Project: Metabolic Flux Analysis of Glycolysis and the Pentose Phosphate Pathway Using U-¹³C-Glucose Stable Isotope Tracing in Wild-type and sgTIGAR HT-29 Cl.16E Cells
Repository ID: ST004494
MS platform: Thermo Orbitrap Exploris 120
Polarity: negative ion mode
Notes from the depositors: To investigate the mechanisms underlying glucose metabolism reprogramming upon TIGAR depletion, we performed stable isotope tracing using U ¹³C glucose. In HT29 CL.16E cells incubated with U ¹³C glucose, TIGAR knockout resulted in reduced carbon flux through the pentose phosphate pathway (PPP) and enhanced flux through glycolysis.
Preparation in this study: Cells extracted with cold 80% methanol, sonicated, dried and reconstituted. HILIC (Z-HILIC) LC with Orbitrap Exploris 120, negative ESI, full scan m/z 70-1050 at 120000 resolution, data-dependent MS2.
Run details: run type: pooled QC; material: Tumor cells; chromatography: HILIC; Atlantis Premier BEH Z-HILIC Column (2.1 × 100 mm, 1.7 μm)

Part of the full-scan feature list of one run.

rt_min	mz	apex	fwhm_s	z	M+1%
4.90	119.9470	1.8e5	17	-	-
4.91	509.0217	2.3e5	19	-	-
4.92	112.0516	3.5e5	3	-	-
4.92	672.9715	2.1e5	19	1	22
4.94	116.9725	3.5e5	19	-	-
4.95	118.9695	1.4e5	18	-	-
4.96	143.9915	8.2e5	14	-	-
4.96	88.0404	7.0e5	6	-	-
4.96	114.0561	3.0e5	5	-	-
4.96	263.0125	1.6e5	20	-	-
4.98	89.0244	4.4e5	5	-	-
4.98	131.0350	2.8e5	3	-	-
4.99	112.0516	3.6e5	3	-	-
4.99	166.0179	1.1e6	3	1	4
4.99	368.0632	5.1e5	3	1	15
4.99	308.0422	3.7e5	3	1	9
4.99	450.0666	1.9e5	3	-	-
4.99	472.0486	1.6e5	3	-	-
4.99	554.0513	1.4e5	3	-	-
5.01	131.0462	1.6e5	3	-	-
5.02	378.0978	1.6e5	3	-	-
5.03	328.9843	2.0e5	20	-	-
5.03	243.0275	1.9e5	3	-	-
5.03	195.9058	2.0e5	16	-	-
5.04	88.0404	6.4e5	4	-	-
5.05	194.9058	1.2e6	17	-	-
5.05	143.9914	8.4e5	4	1	3
5.05	410.9873	4.9e5	20	-	-
5.05	246.9812	1.4e5	19	-	-
5.06	259.0128	3.5e5	5	-	-
5.07	241.0118	1.2e5	2	-	-
5.09	140.0118	8.3e5	1	-	-
5.09	103.0037	7.3e5	4	-	-
5.09	89.0244	4.6e5	7	-	-
5.09	112.0517	4.0e5	14	-	-
5.09	624.0639	2.8e5	5	-	-
5.09	558.0346	1.4e5	4	-	-
5.09	706.0669	1.3e5	5	-	-
5.09	584.9930	1.2e5	5	-	-
5.10	202.0788	1.2e6	3	1	12
5.10	114.0561	5.4e5	6	-	-
5.10	542.0614	4.3e5	4	1	18
5.10	400.0366	3.5e5	4	-	-
5.10	185.0567	3.2e5	2	-	-
5.10	158.0459	1.6e5	3	-	-
5.10	482.0400	1.5e5	4	-	-
5.11	615.0924	7.9e5	3	1	17
5.11	88.0403	6.9e5	2	-	-
5.11	203.0869	4.9e5	3	-	-
5.11	313.9739	4.7e5	2	-	-
5.11	473.0688	3.5e5	3	-	-
5.11	215.0457	3.0e5	3	-	-
5.11	93.0206	2.8e5	16	-	-
5.11	236.0306	2.7e5	4	-	-
5.11	555.0728	2.6e5	2	-	-
5.11	773.1019	1.7e5	2	-	-
5.11	458.2257	1.6e5	3	-	-
5.11	509.0447	1.6e5	2	-	-
5.11	549.0638	1.5e5	2	-	-
5.11	171.0065	1.2e5	2	-	-
5.11	795.0727	1.2e5	3	-	-
5.11	533.0896	9.7e5	3	1	24
5.11	556.1647	8.5e5	3	1	21
5.11	78.9591	6.7e5	3	-	-
5.11	925.1619	6.4e5	2	-	-
5.11	770.1274	5.6e5	2	1	22
5.11	460.0586	5.3e5	4	1	18
5.11	697.0957	4.8e5	3	1	18
5.11	167.9972	4.2e5	3	-	-
5.11	903.1797	4.0e5	2	-	-
5.11	435.1731	3.9e5	2	-	-
5.11	467.0603	3.5e5	2	-	-
5.11	666.1423	3.5e5	2	-	-
5.11	852.1308	3.1e5	2	1	32
5.11	429.1043	2.8e5	2	-	-
5.11	201.0711	2.8e5	4	-	-
5.11	779.0989	2.7e5	3	1	23
5.11	391.1000	2.5e5	3	-	-
5.11	704.0980	2.4e5	2	-	-
5.11	536.0639	2.2e5	3	-	-
5.11	78.9577	2.1e5	2	-	-
5.11	934.1333	2.0e5	3	-	-
5.11	1007.1652	1.9e5	2	-	-
5.11	631.0658	1.8e5	3	-	-
5.11	637.0744	1.6e5	3	-	-
5.11	881.1979	1.6e5	2	-	-
5.11	713.0690	1.5e5	3	-	-
5.11	84.3611	1.3e5	2	-	-
5.11	274.0044	1.3e5	3	-	-
5.11	786.1007	1.2e5	2	-	-
5.12	378.0547	5.9e5	4	1	10
5.12	580.1650	3.3e5	3	1	18
5.12	688.2057	3.0e5	2	1	34
5.12	443.1406	2.9e5	3	-	-
5.12	272.0072	2.8e5	4	-	-
5.12	324.0935	2.7e5	3	-	-
5.12	118.9926	2.2e5	74	-	-
5.12	410.5634	2.1e5	4	2	35
5.12	318.0336	1.7e5	4	-	-
5.12	544.1884	1.7e5	4	1	29
5.12	425.1302	1.4e5	4	-	-
5.12	743.2494	1.3e5	2	-	-
5.13	404.1046	3.5e5	4	-	-
5.13	502.9901	1.9e5	5	-	-
5.13	338.9838	1.7e5	4	-	-
5.13	420.9869	1.6e5	5	-	-
5.13	383.1193	1.4e5	4	-	-
5.13	536.1476	1.2e5	2	-	-
5.14	89.0244	4.3e5	2	-	-
5.16	116.0717	1.7e5	4	-	-
5.17	656.9967	2.8e5	10	-	-
5.17	203.0287	1.6e5	11	-	-
5.18	305.0231	8.2e5	10	1	9
5.18	223.0200	5.2e5	11	-	-
5.18	116.9725	3.5e5	11	-	-
5.18	469.0292	3.5e5	10	1	15
5.18	574.9936	3.2e5	10	1	19
5.18	345.0155	2.3e5	10	-	-
5.18	590.9676	1.8e5	9	1	15
5.18	739.0000	1.7e5	10	1	21
5.18	246.9812	1.4e5	10	-	-
5.18	387.0261	6.3e5	10	1	13
5.18	551.0324	3.0e5	10	-	-
5.18	328.9843	2.0e5	10	-	-
5.18	93.0206	1.9e5	5	-	-
5.18	614.9857	1.2e5	8	1	22
5.19	410.9873	3.8e5	10	1	14
5.19	492.9905	2.5e5	10	1	18
5.19	672.9717	1.8e5	9	1	19
5.19	119.9470	1.8e5	11	-	-
5.19	509.0217	1.7e5	10	-	-
5.19	263.0125	1.4e5	10	-	-
5.20	633.0356	2.1e5	10	-	-
5.21	143.9915	8.2e5	10	-	-
5.21	217.0030	5.2e5	50	-	-
5.22	88.0404	5.7e5	10	-	-
5.22	283.0286	1.3e5	11	1	18
5.22	78.9590	2.0e5	1	-	-
5.22	450.0410	1.3e5	3	-	-
5.23	428.0589	1.9e5	3	-	-
5.23	532.0440	1.6e5	3	-	-
5.23	614.0471	1.4e5	3	-	-
5.24	110.9852	2.6e5	1	-	-
5.25	267.0722	2.7e5	3	1	12
5.25	376.1013	2.0e5	3	-	-
5.26	78.9591	1.1e6	3	-	-
5.26	110.9853	3.8e5	2	-	-
5.26	296.9733	2.9e5	3	-	-
5.26	195.9058	2.7e5	10	1	8
5.26	378.9764	2.4e5	3	-	-
5.26	460.9794	1.9e5	3	-	-
5.26	542.9830	1.5e5	3	-	-
5.26	88.0405	5.7e5	3	-	-
5.26	664.1176	5.6e5	3	1	24
5.26	272.8832	2.0e5	10	-	-
5.26	686.0994	1.9e5	3	1	28
5.27	161.0455	1.1e6	4	1	7
5.27	99.0451	3.0e5	4	-	-
5.28	112.0516	3.7e5	4	-	-
5.30	340.0590	1.4e5	2	-	-
5.30	422.0622	1.3e5	2	-	-
5.30	239.0397	6.8e5	3	1	7
5.30	73.5672	3.0e5	2	-	-
5.30	640.1943	2.8e5	2	-	-
5.30	118.0510	2.1e5	6	-	-
5.31	724.0765	5.9e5	3	-	-
5.31	806.0794	4.8e5	2	1	27
5.31	726.0421	4.3e5	3	1	30
5.31	321.1302	3.8e5	4	1	15
5.31	591.1886	2.5e5	2	-	-
5.31	660.0129	2.3e5	2	-	-
5.31	607.1842	2.3e5	3	-	-
5.31	888.0833	1.9e5	2	1	40
5.31	788.0691	1.8e5	2	-	-
5.31	335.0747	1.7e5	2	-	-
5.31	566.1568	1.7e5	2	-	-
5.31	319.0800	1.5e5	5	-	-
5.31	822.0535	1.5e5	2	-	-
5.31	808.0435	1.4e5	3	1	49
5.31	854.5482	1.3e5	2	-	-
5.31	784.0975	1.3e5	2	-	-
5.32	644.0387	1.2e6	2	1	21
5.32	102.0560	5.8e5	1	-	-
5.32	747.0794	3.7e5	3	1	29
5.32	706.0657	3.2e5	3	1	25
5.32	578.0091	2.5e5	2	-	-
5.32	158.9390	2.4e5	6	-	-
5.32	760.0782	1.9e5	4	-	-
5.32	954.6130	1.9e5	2	-	-
5.32	408.0117	1.7e5	3	-	-
5.32	766.0874	1.5e5	2	-	-
5.32	576.0305	1.2e5	2	-	-
5.33	73.5674	7.3e5	2	-	-
5.33	993.6553	3.5e5	2	2	102
5.33	100.9330	3.4e5	1	-	-
5.33	720.0597	3.1e5	3	1	22
5.33	753.0522	2.8e5	2	-	-
5.33	73.6788	1.5e5	2	-	-
5.33	250.0308	6.4e5	5	-	-
5.33	112.0516	4.4e5	8	-	-
5.34	231.0986	1.1e6	2	-	-
5.34	809.1564	9.9e5	2	1	36
5.34	1022.1531	8.0e5	2	1	37
5.34	308.0987	6.3e5	2	-	-
5.34	133.0142	6.2e5	5	-	-
5.34	134.0472	6.0e5	9	-	-
5.34	421.1576	5.9e5	2	-	-
5.34	139.9809	4.6e5	3	-	-
5.34	869.0922	3.0e5	2	-	-
5.34	1044.1338	2.9e5	2	-	-
5.34	847.1084	2.1e5	2	-	-
5.34	687.1062	1.9e5	2	-	-
5.34	1038.1259	1.8e5	1	-	-
5.34	253.0056	1.5e5	4	-	-
5.34	290.0882	1.4e5	2	-	-
5.35	195.0510	1.2e6	5	-	-
5.35	147.0429	6.7e5	2	-	-
5.35	331.0552	4.5e5	2	-	-
5.35	165.0404	4.1e5	6	-	-
5.35	735.0702	3.5e5	2	-	-
5.35	316.0605	3.1e5	2	-	-
5.35	181.9763	2.3e5	3	-	-
5.35	100.0404	2.2e5	3	-	-
5.35	376.1012	1.9e5	3	-	-
5.35	102.9493	1.8e5	3	-	-
5.35	88.9880	1.7e5	3	-	-
5.35	103.0530	1.6e5	2	-	-
5.35	265.1479	1.6e5	3	-	-
5.35	166.9601	1.3e5	3	-	-
5.35	86.9543	1.3e5	3	-	-
5.36	550.0619	1.2e6	2	1	15
5.36	201.0709	1.1e6	4	1	21
5.36	330.0764	9.4e5	2	-	-
5.36	375.0186	7.1e5	3	-	-
5.36	353.0375	7.1e5	2	-	-
5.36	719.0969	6.9e5	2	-	-
5.36	227.9605	6.6e5	3	-	-
5.36	544.0542	5.5e5	2	-	-
5.36	85.0294	4.5e5	3	-	-
5.36	114.0561	4.5e5	30	-	-
5.36	87.0087	4.3e5	3	-	-
5.36	129.0193	4.2e5	4	-	-
5.36	566.0358	3.7e5	2	-	-
5.36	741.0785	3.5e5	2	-	-
5.36	306.0764	3.4e5	5	-	-
5.36	98.0247	3.4e5	3	-	-
5.36	101.0244	3.2e5	3	-	-
5.36	697.1128	3.0e5	2	-	-
5.36	99.9257	2.5e5	3	-	-
5.36	379.1355	2.4e5	2	-	-
5.36	215.9605	2.4e5	4	-	-
5.36	823.2188	2.0e5	3	-	-
5.36	129.0323	1.9e5	2	-	-
5.36	156.9964	1.9e5	2	-	-
5.36	228.0364	1.8e5	3	-	-
5.36	506.0847	1.8e5	2	-	-
5.36	175.0248	1.7e5	2	-	-
5.36	243.9766	1.6e5	3	-	-
5.36	84.0455	1.6e5	2	-	-
5.37	464.0553	1.1e6	2	-	-
5.37	89.0244	8.4e5	9	-	-
5.37	372.9631	8.1e5	2	-	-
5.37	633.0904	6.4e5	2	-	-
5.37	655.0712	6.0e5	2	-	-
5.37	184.9705	5.5e5	3	-	-
5.37	808.1184	5.0e5	3	1	27
5.37	200.0564	3.8e5	3	-	-
5.37	332.0563	3.5e5	2	-	-
5.37	462.0922	3.1e5	3	-	-
5.37	174.0771	3.0e5	2	-	-
5.37	801.2385	3.0e5	3	-	-
5.37	830.0994	2.5e5	3	-	-
5.37	152.0023	2.4e5	4	-	-
5.37	294.9934	2.4e5	3	-	-
5.37	72.9931	2.1e5	13	-	-
5.37	143.0351	1.9e5	3	-	-
5.37	480.0288	1.6e5	1	-	-
5.37	131.0350	1.5e5	4	-	-
5.37	98.9391	1.5e5	3	-	-
5.37	103.0037	1.3e5	4	-	-
5.37	71.0138	1.0e6	4	-	-
5.37	514.0650	7.3e5	1	-	-
5.37	536.0464	4.1e5	2	-	-
5.37	705.0806	3.8e5	2	-	-
5.37	619.0749	3.7e5	1	-	-
5.37	130.0874	3.1e5	16	-	-
5.37	112.9856	2.8e5	28	-	-
5.37	317.9923	1.6e5	2	-	-
5.37	707.0375	1.2e5	2	-	-
5.38	114.0197	1.1e6	2	-	-
5.38	115.9207	5.2e5	4	-	-
5.38	428.0575	4.7e5	2	-	-
5.38	154.9985	3.4e5	2	-	-
5.38	361.0031	3.2e5	3	-	-
5.38	641.0531	3.1e5	2	-	-
5.38	669.0831	2.4e5	1	-	-
5.38	99.9258	2.4e5	2	-	-
5.38	84.9387	2.3e5	4	-	-
5.38	516.0225	1.8e5	2	-	-
5.38	450.0399	1.7e5	2	-	-
5.38	817.1221	1.6e5	2	-	-
5.38	530.0379	1.3e5	2	-	-
5.38	478.1787	1.2e5	3	-	-
5.39	309.0314	1.1e6	3	-	-
5.39	93.0206	8.8e5	3	-	-
5.39	500.0494	6.5e5	2	-	-
5.39	125.9653	5.9e5	2	-	-
5.39	143.9759	5.1e5	2	-	-
5.39	522.0309	3.6e5	2	-	-
5.39	677.0504	3.3e5	2	-	-
5.39	231.9554	3.1e5	2	-	-
5.39	145.0268	2.8e5	3	-	-
5.39	133.0271	2.3e5	3	-	-
5.39	135.0425	2.0e5	3	-	-
5.39	832.0673	1.8e5	2	-	-
5.39	699.0322	1.8e5	2	-	-
5.39	679.0076	1.7e5	2	-	-
5.39	214.0207	1.6e5	3	-	-
5.39	693.0229	1.6e5	2	-	-
5.39	93.0094	1.5e5	72	-	-
5.39	348.0546	1.3e5	2	-	-
5.39	538.0045	1.3e5	3	-	-
5.39	657.0260	1.2e5	2	-	-
5.40	134.8946	1.0e6	4	-	-
5.40	486.0345	4.7e5	2	-	-
5.40	84.9906	4.3e5	3	-	-
5.40	508.0148	3.8e5	2	-	-
5.40	136.8917	3.3e5	4	-	-
5.40	663.0342	3.1e5	2	-	-
5.40	346.9872	2.9e5	2	-	-
5.40	415.9912	1.9e5	2	-	-
5.40	303.0234	1.6e5	2	-	-
5.40	685.0162	1.6e5	2	-	-
5.40	236.0152	9.2e5	6	1	8
5.40	259.0128	8.5e5	5	1	7
5.40	154.0121	6.5e5	4	-	-
5.40	96.0203	2.2e5	5	-	-
5.40	327.0290	1.7e5	2	-	-
5.40	253.9874	1.6e5	3	-	-
5.40	462.1344	1.3e5	2	-	-
5.40	592.9932	1.3e5	3	-	-
5.40	251.9891	1.2e5	4	-	-
5.41	318.0183	3.8e5	7	-	-
5.41	272.0540	2.1e5	3	-	-
5.41	809.2051	1.3e5	3	-	-
5.42	280.1037	4.0e5	3	1	9
5.42	392.0921	2.5e5	2	-	-
5.42	413.0167	1.7e5	3	-	-
5.42	787.2236	1.5e5	4	-	-
5.42	696.1070	1.4e5	3	1	30
5.42	238.9896	1.2e5	5	-	-
5.43	154.0622	9.4e5	6	1	6
5.43	323.0285	8.9e5	3	1	10
5.43	231.0622	4.9e5	3	-	-
5.43	357.1037	4.5e5	3	1	14
5.43	261.0727	3.8e5	3	-	-
5.43	714.2073	3.4e5	3	1	37
5.43	796.2109	1.4e5	2	-	-
5.43	70.2454	1.2e5	3	-	-
5.43	310.0768	4.0e5	3	1	7
5.43	400.0213	2.0e5	7	1	19
5.43	118.0509	1.7e5	3	-	-
5.43	482.0245	1.3e5	7	1	18
5.44	239.0398	4.1e5	7	1	7
5.44	74.0247	2.4e5	4	-	-
5.44	607.1839	1.8e5	3	1	23
5.46	243.0622	4.8e5	2	1	10
5.46	257.0779	3.6e5	2	1	13
5.46	113.0245	1.7e5	9	-	-
5.46	443.1405	1.5e5	4	1	17
5.47	193.0353	6.8e5	5	1	8
5.47	112.0516	3.6e5	4	-	-
5.47	278.0129	3.2e5	5	-	-
5.47	130.0874	2.4e5	8	-	-
5.49	334.1256	6.7e5	4	1	14
5.49	118.0510	1.6e5	7	-	-
5.49	345.0151	1.5e5	9	-	-
5.50	188.0564	6.3e5	2	1	6
5.50	116.9725	2.6e5	7	-	-
5.50	410.9873	2.3e5	8	-	-
5.50	172.9579	1.4e5	13	-	-
5.50	492.9904	1.3e5	7	-	-
5.51	154.9474	2.1e5	9	-	-
5.51	656.9966	1.3e5	6	1	16
5.51	387.0260	3.9e5	8	1	16
5.51	469.0291	2.0e5	8	1	17
5.51	574.9936	1.6e5	7	-	-
5.51	119.9470	1.5e5	9	-	-
5.51	551.0323	1.5e5	8	1	16
5.52	143.9914	6.8e5	8	-	-
5.52	305.0231	5.0e5	8	-	-
5.52	223.0200	3.5e5	8	-	-
5.52	145.0506	2.0e5	3	-	-
5.52	283.0285	1.3e5	9	1	21
5.52	328.9843	1.2e5	7	-	-
5.53	130.0510	3.1e5	2	-	-
5.53	114.0197	2.6e5	2	-	-
5.53	278.0257	1.5e5	2	-	-
5.53	236.9528	1.2e5	11	-	-
5.54	117.9287	1.5e5	14	-	-
